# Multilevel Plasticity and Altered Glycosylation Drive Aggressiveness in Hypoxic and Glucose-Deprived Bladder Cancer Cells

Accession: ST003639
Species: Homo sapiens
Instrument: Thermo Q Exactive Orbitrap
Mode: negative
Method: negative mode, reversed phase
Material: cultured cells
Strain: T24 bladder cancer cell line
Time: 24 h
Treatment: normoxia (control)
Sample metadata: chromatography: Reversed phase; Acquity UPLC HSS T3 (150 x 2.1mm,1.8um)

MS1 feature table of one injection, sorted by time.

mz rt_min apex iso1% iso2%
230.140 3.71 1.9e6 13 -
159.102 3.71 1.8e6 8 -
171.102 3.73 1.0e6 9 -
168.103 3.75 1.1e6 10 -
138.019 3.77 1.3e6 7 -
228.161 3.84 2.8e6 15 -
308.865 3.92 1.7e6 4 -
102.948 3.92 1.3e6 - -
325.855 3.92 7.2e5 - -
306.939 3.92 6.7e5 - -
333.093 4.05 1.4e6 16 -
192.049 4.05 1.3e6 - -
190.928 4.16 7.9e6 - -
146.938 4.16 6.8e6 - -
159.102 4.19 7.7e5 - -
211.098 4.25 1.0e6 - -
215.129 4.25 9.6e5 - -
242.177 4.38 2.4e7 15 1
342.102 4.38 8.4e5 - -
183.005 4.38 8.1e5 - -
224.909 4.42 5.9e6 - -
171.102 4.42 2.3e6 12 -
180.919 4.42 1.1e6 - -
103.919 4.51 1.2e6 - -
401.089 4.53 8.7e5 21 -
240.911 4.73 3.2e6 - -
320.887 4.79 2.8e6 - -
194.905 4.79 7.4e5 - -
251.097 4.90 2.9e6 11 5
173.118 4.97 1.0e6 9 -
310.859 4.97 7.0e5 - -
337.878 4.99 7.6e5 - -
183.102 5.06 7.8e5 - -
236.980 5.08 9.9e5 8 -
209.085 5.10 1.6e6 8 -
221.082 5.10 1.5e6 12 -
484.270 5.23 1.4e7 25 4
501.260 5.23 1.1e6 - -
474.241 5.23 9.9e5 21 -
630.201 5.23 6.7e5 22 -
195.906 5.25 1.2e6 - -
104.927 5.25 7.3e5 - -
299.199 5.34 1.9e6 17 -
484.269 5.45 8.0e7 24 4
197.890 5.45 6.3e6 - -
501.260 5.45 5.6e6 22 4
474.241 5.45 4.8e6 20 29
141.867 5.45 3.0e6 3 61
207.919 5.45 2.8e6 - -
424.248 5.45 2.7e6 21 -
153.899 5.45 2.5e6 - -
923.542 5.45 2.2e6 48 17
152.978 5.45 2.1e6 - -
584.195 5.45 2.1e6 26 5
199.887 5.45 2.1e6 - -
614.228 5.45 1.9e6 27 6
630.201 5.45 1.9e6 23 6
552.258 5.45 1.5e6 22 4
123.901 5.45 1.5e6 - -
136.909 5.45 1.4e6 - -
163.928 5.45 1.3e6 - -
128.877 5.45 1.2e6 - -
180.973 5.45 1.2e6 - -
230.956 5.45 9.1e5 - -
155.897 5.45 7.4e5 - -
187.861 5.49 1.6e7 - -
189.858 5.49 1.1e7 - -
132.867 5.49 2.3e6 - -
191.855 5.49 1.6e6 - -
270.208 5.49 1.3e6 14 -
239.060 5.49 1.1e6 - -
185.866 5.49 9.8e5 - -
294.983 5.49 8.5e5 - -
355.030 5.49 7.7e5 - -
214.880 5.52 1.7e7 - -
241.900 5.52 6.6e6 2 2
216.877 5.52 5.5e6 - -
168.887 5.52 3.1e6 3 32
122.893 5.52 1.3e6 - -
212.885 5.52 1.1e6 - -
186.898 5.52 7.0e5 - -
223.912 5.52 6.9e5 - -
189.931 5.78 1.7e6 4 -
143.107 5.82 6.8e5 - -
158.978 5.91 2.6e6 - -
293.177 6.00 9.9e5 23 -
116.928 6.02 1.6e6 - -
160.842 6.15 3.2e6 - -
162.839 6.15 3.1e6 - -
240.903 6.17 8.8e5 - -
304.915 6.20 1.4e6 - -
191.946 6.26 3.0e6 - -
164.927 6.26 1.8e6 - -
145.941 6.26 1.3e6 - -
146.961 6.26 1.0e6 - -
200.012 6.28 6.7e5 - -
162.839 6.33 3.3e6 - -
174.956 6.44 1.5e7 - -
239.129 6.53 2.3e6 14 -
327.230 6.57 8.3e5 19 -
512.301 6.59 1.7e6 24 -
287.082 6.61 2.0e6 12 -
303.055 6.61 1.5e6 12 -
157.123 6.61 1.4e6 9 -
459.204 6.61 1.2e6 26 -
132.867 6.64 2.5e6 - -
194.082 6.70 2.9e6 10 -
538.317 6.75 8.9e5 26 -
242.083 6.77 3.8e6 15 -
162.839 6.79 4.3e6 - -
160.842 6.88 4.6e6 - -
450.264 6.90 1.0e6 21 -
225.927 6.90 7.4e5 - -
538.317 6.97 3.0e6 29 6
158.978 6.99 2.4e6 - -
162.839 7.19 5.2e6 - -
141.867 7.19 2.4e6 - -
281.249 7.21 1.0e6 21 -
470.350 7.21 7.7e5 30 -
141.867 7.25 2.5e6 - -
210.867 7.28 1.0e6 - -
393.251 7.30 7.3e5 24 -
524.280 7.32 8.9e5 32 -
500.280 7.34 1.5e6 25 -
229.145 7.39 8.8e5 - -
171.139 7.39 8.1e5 11 -
301.098 7.39 7.6e5 - -
313.080 7.39 7.5e5 - -
158.978 7.43 2.3e6 - -
170.833 7.45 1.0e6 - -
174.956 7.50 1.3e7 - -
136.862 7.50 8.4e5 - -
208.937 7.52 7.2e5 - -
132.867 7.58 2.8e6 - -
540.333 7.58 1.7e6 29 5
168.836 7.58 6.8e5 - -
162.839 7.61 6.3e6 - -
134.865 7.61 2.6e6 - -
277.145 7.63 2.1e6 17 -
183.848 7.74 8.7e5 - -
452.280 7.76 2.9e6 23 -
158.978 7.78 2.2e6 - -
540.333 7.83 8.8e6 28 5
160.842 7.83 7.0e6 - -
162.839 7.83 6.6e6 3 33
557.323 7.83 9.2e5 27 -
530.304 7.83 7.4e5 28 27
478.296 7.89 1.2e6 24 -
239.068 7.91 2.8e6 10 -
566.348 7.96 2.3e6 32 6
388.157 8.00 2.6e6 27 -
451.153 8.00 7.2e5 29 -
478.295 8.09 6.5e6 26 4
158.978 8.09 1.9e6 - -
233.155 8.11 9.6e5 16 -
436.285 8.14 8.2e6 24 3
271.229 8.16 1.1e6 15 -
566.348 8.18 7.2e6 31 6
583.339 8.18 8.5e5 33 -
157.872 8.20 1.1e6 - -
526.353 8.20 1.1e6 26 -
250.146 8.25 2.4e6 14 -
462.301 8.45 1.3e6 24 -
146.965 8.47 7.8e6 - -
228.994 8.47 2.4e6 - -
186.864 8.47 1.5e6 - -
213.883 8.47 1.2e6 - -
188.861 8.47 1.0e6 - -
146.010 8.65 1.4e6 - -
747.569 8.76 6.5e5 - -
182.988 8.78 1.3e7 3 -
130.991 8.78 6.7e6 - -
199.170 8.78 1.5e6 12 -
165.040 8.78 9.5e5 - -
174.956 8.81 4.4e6 - -
480.311 8.81 7.2e5 25 -
209.949 8.87 1.2e6 - -
250.145 8.94 4.5e6 15 -
776.548 8.94 9.2e5 49 18
480.311 9.08 3.7e6 26 4
169.834 9.19 1.7e6 - -
167.836 9.19 1.2e6 - -
171.831 9.19 7.7e5 - -
568.364 9.24 9.7e5 27 6
167.836 9.30 1.2e6 - -
255.823 9.30 8.4e5 - -
257.820 9.33 8.3e5 - -
197.808 9.42 2.1e6 - -
195.811 9.46 1.7e6 - -
199.805 9.46 1.1e6 - -
464.316 9.48 1.7e6 22 5
146.010 9.67 2.0e6 - -
271.229 9.94 4.6e6 17 1
146.010 9.94 2.5e6 - -
141.923 9.94 8.7e5 - -
239.060 9.94 6.6e5 - -
134.894 9.98 8.4e6 - -
227.202 9.98 2.5e6 16 -
135.894 10.01 9.4e5 7 -
327.234 10.12 1.3e6 24 -
253.218 10.21 7.2e6 18 -
297.244 10.21 8.3e5 17 -
144.991 10.25 1.2e6 - -
375.277 10.25 9.5e5 22 -
303.234 10.30 7.0e5 23 -
134.894 10.45 1.5e7 0 34
279.234 10.45 2.1e6 19 -
375.276 10.45 1.8e6 22 -
135.894 10.45 1.6e6 6 30
365.248 10.45 1.0e6 19 33
132.899 10.45 7.7e5 - -
172.039 10.45 7.1e5 6 35
144.991 10.68 2.0e6 2 -
578.350 10.68 1.0e6 32 -
267.234 10.68 7.2e5 17 -
761.557 10.75 6.6e5 51 15
604.366 10.81 3.2e6 33 7
577.347 10.81 1.2e6 - -
265.149 10.86 1.1e7 12 4
245.985 10.90 3.4e6 - -
297.154 10.90 8.8e5 20 -
144.991 10.92 2.4e6 - -
296.982 10.92 9.7e5 - -
887.519 11.01 3.8e6 49 42
144.991 11.01 2.6e6 - -
914.539 11.01 1.1e6 53 15
146.965 11.03 1.1e7 - -
255.234 11.03 6.6e6 18 2
161.913 11.03 2.3e6 - -
199.058 11.03 1.9e6 - -
135.970 11.03 1.2e6 3 -
142.923 11.03 6.6e5 - -
141.923 11.05 6.4e6 - -
82.953 11.05 1.1e6 - -
146.010 11.08 1.6e7 - -
118.004 11.08 2.8e6 - -
139.006 11.12 1.6e6 - -
144.991 11.16 3.1e6 - -
156.963 11.16 1.1e6 - -
126.928 11.16 6.8e5 - -
281.249 11.19 1.2e7 19 2
130.991 11.19 2.9e6 - -
167.931 11.19 6.6e5 - -
112.985 11.30 1.4e7 2 -
126.928 11.34 7.7e5 - -
139.006 11.40 2.2e6 - -
146.010 11.54 3.5e7 - -
125.928 11.54 9.9e6 - -
144.991 11.54 3.7e6 - -
139.006 11.54 2.8e6 - -
126.928 11.56 1.3e6 5 -
135.970 11.58 2.1e6 3 5
105.960 11.58 2.0e6 - -
393.279 11.58 1.9e6 21 32
156.963 11.58 1.6e6 - -
403.308 11.58 8.2e5 28 -
144.991 11.60 4.1e6 3 1
178.880 11.60 2.5e6 - -
185.022 11.60 1.5e6 8 -
93.008 11.60 1.3e6 5 11
180.879 11.60 9.7e5 - -
118.015 11.62 1.8e7 4 -
248.974 11.62 1.7e7 2 -
125.928 11.62 1.1e7 1 3
109.999 11.62 3.4e6 9 -
109.003 11.62 2.3e6 5 14
153.992 11.62 2.2e6 5 -
121.999 11.62 2.2e6 5 -
142.923 11.62 1.8e6 7 -
157.918 11.62 1.3e6 - -
137.010 11.62 9.0e5 5 -
185.982 11.62 8.0e5 - -
146.010 11.64 5.2e7 5 -
141.923 11.64 1.6e7 1 3
118.004 11.64 8.4e6 6 -
94.004 11.64 3.6e6 4 1
139.006 11.64 3.2e6 4 -
162.005 11.64 3.0e6 9 -
99.925 11.64 1.9e6 - -
126.928 11.64 1.3e6 - -
149.994 11.64 1.1e6 8 -
147.007 11.64 9.5e5 4 -
109.933 11.64 8.4e5 - -
139.929 11.64 8.2e5 - -
169.015 11.64 7.5e5 - -
286.977 11.64 7.3e5 7 -
90.009 11.64 6.7e5 - -
227.083 11.64 6.5e5 15 -
309.175 11.67 2.2e6 15 -
170.022 11.67 7.1e5 - -
311.170 11.71 4.1e6 16 4
144.991 11.80 3.8e6 - -
134.894 11.86 9.3e6 - -
158.975 11.86 2.0e6 - -
143.901 11.91 4.4e6 - -
265.149 11.91 3.8e6 13 4
175.873 11.91 1.6e6 - -
353.202 11.91 9.7e5 18 5
293.180 11.97 4.1e6 15 -
325.185 11.99 6.1e6 20 4
144.991 11.99 4.1e6 - -
79.956 11.99 3.6e6 - -
175.873 11.99 2.4e6 - -
134.894 12.10 6.4e6 - -
139.006 12.10 2.0e6 - -
116.928 12.12 8.1e6 - -
146.965 12.12 7.5e6 - -
141.923 12.12 5.5e6 - -
144.991 12.12 4.3e6 - -
228.995 12.17 1.0e6 - -
146.010 12.21 1.1e7 - -
79.956 12.28 5.7e6 - -
144.991 12.28 4.6e6 - -
339.201 12.28 4.5e6 19 4
182.988 12.32 5.0e6 - -
283.265 12.37 1.6e7 19 2
134.894 12.37 8.7e6 - -
136.891 12.37 2.8e6 - -
337.207 12.37 8.3e5 17 -
172.039 12.37 7.4e5 - -
146.965 12.39 9.5e6 - -
139.006 12.39 2.2e6 - -
117.928 12.39 9.6e5 8 -
144.991 12.47 4.8e6 - -
309.281 12.50 2.0e6 21 -
175.873 12.54 6.9e6 - -
79.956 12.60 1.0e7 - -
135.944 12.60 5.3e6 - -
145.897 12.60 2.7e6 - -
95.916 12.60 1.8e6 - -
169.904 12.65 9.3e5 - -
146.010 12.67 9.4e6 - -
509.290 12.71 1.1e6 27 5
485.284 12.71 9.9e5 30 6
143.901 12.74 2.2e7 - -
79.956 12.74 1.0e7 - -
175.873 12.74 8.2e6 - -
135.944 12.74 8.1e6 3 39
145.897 12.74 3.1e6 - -
226.862 12.74 2.3e6 - -
139.006 12.74 2.2e6 - -
177.869 12.74 1.6e6 - -
224.866 12.76 1.3e7 - -
144.991 12.76 5.7e6 3 -
256.839 12.76 2.4e6 - -
144.909 12.78 2.1e6 - -
112.936 12.78 9.9e5 - -
342.765 12.78 8.1e5 - -
135.944 12.82 6.9e6 - -
137.940 12.82 2.7e6 - -
144.991 12.84 5.9e6 - -
125.928 12.87 3.3e6 - -
144.991 12.93 6.3e6 - -
135.944 12.93 5.4e6 - -
118.004 12.93 1.7e6 - -
79.956 12.95 1.0e7 - -
146.010 12.97 9.3e6 - -
141.923 12.97 4.4e6 - -
111.929 12.97 2.1e6 - -
280.598 12.97 6.5e5 25 -
192.894 13.06 1.7e6 - -
144.991 13.08 6.6e6 - -
123.030 13.08 9.4e5 - -
146.965 13.11 8.7e6 - -
141.923 13.17 4.1e6 - -
146.010 13.19 8.6e6 - -
146.965 13.24 9.4e6 - -
134.894 13.28 5.6e6 - -
125.928 13.28 3.2e6 - -
124.991 13.28 7.2e5 - -
139.006 13.37 1.7e6 - -
146.010 13.39 8.7e6 - -
116.928 13.39 7.4e6 - -
135.944 13.39 4.1e6 - -
125.928 13.42 3.1e6 - -
146.908 13.59 6.9e5 - -
146.965 13.64 1.0e7 - -
135.944 13.64 4.4e6 - -
146.010 13.77 8.7e6 - -
134.894 13.81 4.5e6 - -
146.965 13.92 1.1e7 - -
135.944 13.92 4.8e6 - -
116.928 13.95 7.7e6 - -
143.901 13.95 2.8e6 - -
146.010 13.99 8.8e6 - -
135.944 13.99 4.7e6 - -
141.923 13.99 4.2e6 - -
125.928 13.99 3.2e6 - -
137.940 13.99 1.9e6 - -
118.004 13.99 1.5e6 - -
146.908 14.06 7.3e5 - -
146.965 14.12 1.1e7 - -
134.894 14.12 4.5e6 - -
125.928 14.15 3.0e6 - -
143.901 14.15 2.4e6 - -
139.006 14.28 1.6e6 - -
146.908 14.35 8.0e5 - -
146.010 14.37 8.5e6 - -
144.991 14.37 4.4e6 - -
141.923 14.37 3.9e6 - -
